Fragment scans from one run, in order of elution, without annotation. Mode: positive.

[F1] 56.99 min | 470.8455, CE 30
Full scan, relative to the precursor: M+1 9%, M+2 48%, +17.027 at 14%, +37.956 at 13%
> 10 %: 89.060 89.916 187.960 308.029 380.850 383.397 385.736

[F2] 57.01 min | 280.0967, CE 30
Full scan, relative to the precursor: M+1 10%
> 10 %: 118.943 135.946 136.954 149.024 150.027 153.956 160.990 177.993 179.000 196.003 205.016 221.048
≤ 10 %: 57.071 90.948 107.951 130.979 144.958 145.967 148.990 162.969 163.977 165.993 191.071 209.081 220.040 239.096

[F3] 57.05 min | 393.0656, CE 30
> 10 %: 57.071 71.086 149.024 150.027 248.915 266.925 308.972
≤ 10 %: 72.090 151.029 167.034 168.037 191.070 208.883 209.081 210.085 224.878 225.886 226.894 250.895 264.910 265.916

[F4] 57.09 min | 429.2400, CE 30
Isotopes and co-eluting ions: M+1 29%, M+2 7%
> 10 %: 116.891 166.862 200.917 273.330 327.078

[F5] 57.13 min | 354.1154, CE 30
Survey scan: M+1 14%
> 10 %: 111.074 226.968 251.004 269.014 270.841 311.061 349.403

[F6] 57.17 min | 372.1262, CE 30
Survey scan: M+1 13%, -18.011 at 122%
> 10 %: 184.970 208.956 226.967 244.977 269.015
≤ 10 %: 91.058 129.055 146.935 147.065 153.050 186.937 202.980 227.017 227.969 241.955 270.017 336.677

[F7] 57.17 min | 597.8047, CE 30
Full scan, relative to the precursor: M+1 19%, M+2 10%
> 10 %: 86.111 91.591 91.596 97.199 124.822 162.240 262.271

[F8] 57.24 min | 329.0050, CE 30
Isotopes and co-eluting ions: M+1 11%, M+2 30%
> 10 %: 98.985 159.042 174.992 184.970
≤ 10 %: 160.917 176.990

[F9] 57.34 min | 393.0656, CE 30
> 10 %: 57.071 71.086 149.024 150.027 248.914 266.925 308.972
≤ 10 %: 58.074 72.090 151.029 167.035 168.037 180.889 191.070 208.883 209.081 210.085 225.884 226.894 250.895 264.908 265.918

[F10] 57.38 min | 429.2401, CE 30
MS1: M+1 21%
> 10 %: 64.041 130.907 162.004 327.078 385.276

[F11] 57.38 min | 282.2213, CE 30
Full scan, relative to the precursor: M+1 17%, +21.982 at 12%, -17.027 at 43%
> 10 %: 282.222
≤ 10 %: 81.071 83.086 109.102 135.945 151.027 153.956 171.803 223.065 225.042

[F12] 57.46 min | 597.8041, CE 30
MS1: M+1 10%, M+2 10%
> 10 %: 51.791 85.766 91.591 91.596 118.931 120.823 131.390 274.518 423.966 558.893

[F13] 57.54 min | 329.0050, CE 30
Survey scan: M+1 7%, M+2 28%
> 10 %: 98.985
≤ 10 %: 159.042 174.992 176.990 184.970

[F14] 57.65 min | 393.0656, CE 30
> 10 %: 57.071 71.086 149.024 150.027 167.034 248.915 266.926 308.971
≤ 10 %: 72.090 151.029 168.038 191.070 192.075 208.883 209.081 210.085 225.886 226.894 250.893 264.910 265.919

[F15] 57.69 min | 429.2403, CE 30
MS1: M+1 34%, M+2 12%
> 10 %: 181.025 206.137 228.759 327.077 369.126 401.811

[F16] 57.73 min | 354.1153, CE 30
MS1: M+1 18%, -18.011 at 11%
> 10 %: 61.056 69.071 125.940 210.972 217.796 226.967 240.964 251.004 266.845 269.014 270.840 288.880 311.057

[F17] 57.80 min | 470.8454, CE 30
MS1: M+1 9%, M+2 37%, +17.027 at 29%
> 10 %: 60.054 67.063 148.949 235.012 338.802

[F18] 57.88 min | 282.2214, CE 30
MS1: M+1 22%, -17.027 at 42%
> 10 %: 282.222
≤ 10 %: 54.965 90.948 118.943 135.945 151.029 153.956 158.994 196.067 207.028 225.044 269.992

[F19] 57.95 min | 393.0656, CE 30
> 10 %: 57.071 71.086 149.024 150.027 248.915 266.925 308.972
≤ 10 %: 58.074 72.089 151.029 167.035 168.038 180.889 191.071 208.884 209.080 210.085 225.886 226.894 250.894 264.910 265.916 268.904 309.976

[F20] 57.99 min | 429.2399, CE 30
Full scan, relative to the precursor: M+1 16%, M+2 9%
> 10 %: 68.892 227.978 248.905 300.797 327.079

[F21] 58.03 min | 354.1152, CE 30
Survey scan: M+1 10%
> 10 %: 78.986 131.085 224.924 226.967 233.988 251.004 269.014 270.840 288.879 293.813

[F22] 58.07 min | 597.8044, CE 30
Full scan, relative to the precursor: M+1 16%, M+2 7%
> 10 %: 127.165 193.053 195.024 362.084 492.431 570.407

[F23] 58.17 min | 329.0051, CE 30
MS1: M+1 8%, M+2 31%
> 10 %: 98.985 184.970
≤ 10 %: 159.042 160.917 174.993 176.990

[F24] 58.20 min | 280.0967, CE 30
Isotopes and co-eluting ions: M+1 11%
> 10 %: 118.943 135.946 136.954 149.024 150.027 153.956 160.990 177.992 179.000 196.003 205.016 221.047
≤ 10 %: 57.071 90.948 107.951 117.935 125.962 130.979 144.958 148.990 162.969 163.977 165.993 191.071 209.081 220.040

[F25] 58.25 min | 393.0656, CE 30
> 10 %: 57.071 71.086 149.024 150.027 248.915 266.925 308.971
≤ 10 %: 72.090 151.029 167.034 168.038 180.890 191.071 208.884 209.081 210.085 224.879 225.886 226.894 250.894 265.917

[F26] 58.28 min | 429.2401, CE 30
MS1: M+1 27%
> 10 %: 59.748 63.370 78.306 91.590 91.596 92.455 122.999 256.764 302.496 327.078

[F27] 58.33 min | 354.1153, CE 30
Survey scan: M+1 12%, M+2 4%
> 10 %: 97.030 210.972 219.836 226.967 230.875 251.003 269.015 270.840 270.869

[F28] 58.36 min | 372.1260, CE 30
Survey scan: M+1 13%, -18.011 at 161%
> 10 %: 184.969 208.957 226.967 244.978 269.013
≤ 10 %: 59.073 84.043 142.180 147.065 208.039 285.013 293.928

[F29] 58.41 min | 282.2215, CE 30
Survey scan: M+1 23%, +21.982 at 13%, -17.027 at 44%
> 10 %: 135.945 282.222
≤ 10 %: 91.096 109.102 189.977 223.065 225.043 239.094

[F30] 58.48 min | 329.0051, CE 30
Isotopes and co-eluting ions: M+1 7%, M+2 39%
> 10 %: 98.985 174.993
≤ 10 %: 159.042 160.918 176.990 184.970 227.016

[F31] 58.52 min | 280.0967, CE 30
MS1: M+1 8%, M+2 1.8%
> 10 %: 118.943 135.946 136.954 149.024 150.027 153.956 160.990 177.992 179.000 196.003 205.016 221.047
≤ 10 %: 57.071 90.949 107.951 125.961 130.979 144.958 145.966 148.991 159.982 162.969 163.977 165.993 191.071 209.081 220.039

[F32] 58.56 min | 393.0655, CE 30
> 10 %: 57.071 71.086 149.024 150.027 226.894 248.914 266.925 308.972
≤ 10 %: 72.089 151.029 167.034 168.038 180.888 191.070 208.883 209.081 210.084 224.878 225.886 250.894 264.910 265.917

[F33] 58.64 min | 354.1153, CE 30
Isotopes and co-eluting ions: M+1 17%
> 10 %: 74.038 100.096 186.936 210.974 226.967 269.015 270.841 278.115

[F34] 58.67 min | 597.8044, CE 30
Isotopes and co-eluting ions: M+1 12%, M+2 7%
> 10 %: 53.589 55.882 89.668 91.589 91.595 95.622 108.386 156.367 506.062

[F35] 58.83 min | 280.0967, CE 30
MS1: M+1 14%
> 10 %: 118.943 135.946 136.954 149.024 150.027 153.956 160.990 177.993 179.000 196.003 205.016 221.047
≤ 10 %: 57.071 90.948 107.951 125.962 130.980 141.972 144.958 148.990 159.982 162.969 163.977 165.993 180.003 191.071 209.081 220.039

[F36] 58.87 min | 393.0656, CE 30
> 10 %: 57.071 71.086 149.024 150.027 226.894 248.915 266.925 308.971
≤ 10 %: 72.090 151.029 167.035 168.038 191.071 192.073 208.883 209.082 210.084 213.886 224.879 225.886 236.878 250.894 264.910

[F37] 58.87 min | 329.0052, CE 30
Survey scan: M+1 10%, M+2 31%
> 10 %: 98.985
≤ 10 %: 159.043 160.917 174.993 176.990 184.969

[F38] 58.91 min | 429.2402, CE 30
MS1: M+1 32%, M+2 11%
> 10 %: 51.216 64.724 67.387 69.627 72.407 72.696 77.776 91.592 103.025 144.989 149.486 206.552 251.422 325.548 327.079

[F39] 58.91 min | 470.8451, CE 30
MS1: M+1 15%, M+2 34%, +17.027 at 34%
> 10 %: 66.354 71.386 83.278 88.564 91.590 91.596 98.228 126.401 175.371 286.860 338.804

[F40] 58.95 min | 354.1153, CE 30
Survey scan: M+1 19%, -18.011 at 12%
> 10 %: 85.877 137.065 186.936 226.968 251.005 269.014 270.838 300.882

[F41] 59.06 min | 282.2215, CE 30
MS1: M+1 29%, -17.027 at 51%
> 10 %: 135.946 282.222
≤ 10 %: 57.071 88.960 101.125 114.972 122.998 221.048 225.044 239.096

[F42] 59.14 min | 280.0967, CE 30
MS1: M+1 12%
> 10 %: 118.943 135.946 136.954 149.024 150.027 153.956 160.990 177.993 179.001 196.003 205.016 221.047
≤ 10 %: 57.071 90.948 107.951 117.935 125.962 130.979 144.958 148.991 162.969 163.977 165.993 191.071 209.081 220.039

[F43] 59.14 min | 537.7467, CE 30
> 10 %: 60.074 73.048 91.058 101.099 167.056 169.054 170.074 196.134 223.063 282.280 293.994 299.062 300.062 301.060 339.950

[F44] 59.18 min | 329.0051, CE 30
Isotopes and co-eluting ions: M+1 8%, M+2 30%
> 10 %: 98.985
≤ 10 %: 159.043 174.993 176.990 184.970

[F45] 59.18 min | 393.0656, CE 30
> 10 %: 57.071 71.086 149.024 150.027 248.915 266.925 308.972
≤ 10 %: 72.090 151.029 167.034 168.038 180.888 191.071 197.892 208.883 209.082 210.085 225.886 226.894 249.918 250.894 265.917

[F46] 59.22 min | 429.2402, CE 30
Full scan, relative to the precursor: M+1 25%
> 10 %: 56.898 140.933 223.797 319.372 327.079

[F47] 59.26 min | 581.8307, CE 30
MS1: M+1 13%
> 10 %: 54.399 70.370 74.975 91.594 102.801 106.684 134.513 140.498 204.573 330.844 339.326

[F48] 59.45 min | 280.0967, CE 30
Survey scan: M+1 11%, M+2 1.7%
> 10 %: 118.943 135.946 136.954 149.024 150.027 153.956 160.990 177.992 179.000 196.003 205.016 221.047
≤ 10 %: 57.071 90.948 107.951 125.961 130.979 141.972 144.958 148.990 162.969 165.993 191.071 209.081 220.039

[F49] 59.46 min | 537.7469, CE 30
> 10 %: 91.058 105.994 134.853 149.045 155.177 167.056 271.961 282.280 291.710 299.061 300.062 301.060 345.976 346.973 368.241 526.150

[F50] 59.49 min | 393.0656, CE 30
> 10 %: 57.071 71.086 149.024 150.027 248.915 266.925
≤ 10 %: 72.090 151.029 167.034 168.038 191.071 192.075 208.883 209.081 225.886 226.894 250.894 264.910 265.917 267.933 290.926 308.970

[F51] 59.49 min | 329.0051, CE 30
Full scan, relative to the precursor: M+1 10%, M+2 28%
> 10 %: 98.985 174.992
≤ 10 %: 159.042 160.917 184.970 227.016

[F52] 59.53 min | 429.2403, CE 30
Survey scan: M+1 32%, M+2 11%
> 10 %: 60.449 63.662 66.903 67.235 83.443 91.594 93.420 100.532 117.495 121.337 163.874 327.079

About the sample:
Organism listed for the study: Reticulitermes speratus
MS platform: Q Exactive
Sample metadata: organism: Reticulitermes speratus; tissue: Worker midgut content; isolate: WMC_MT552
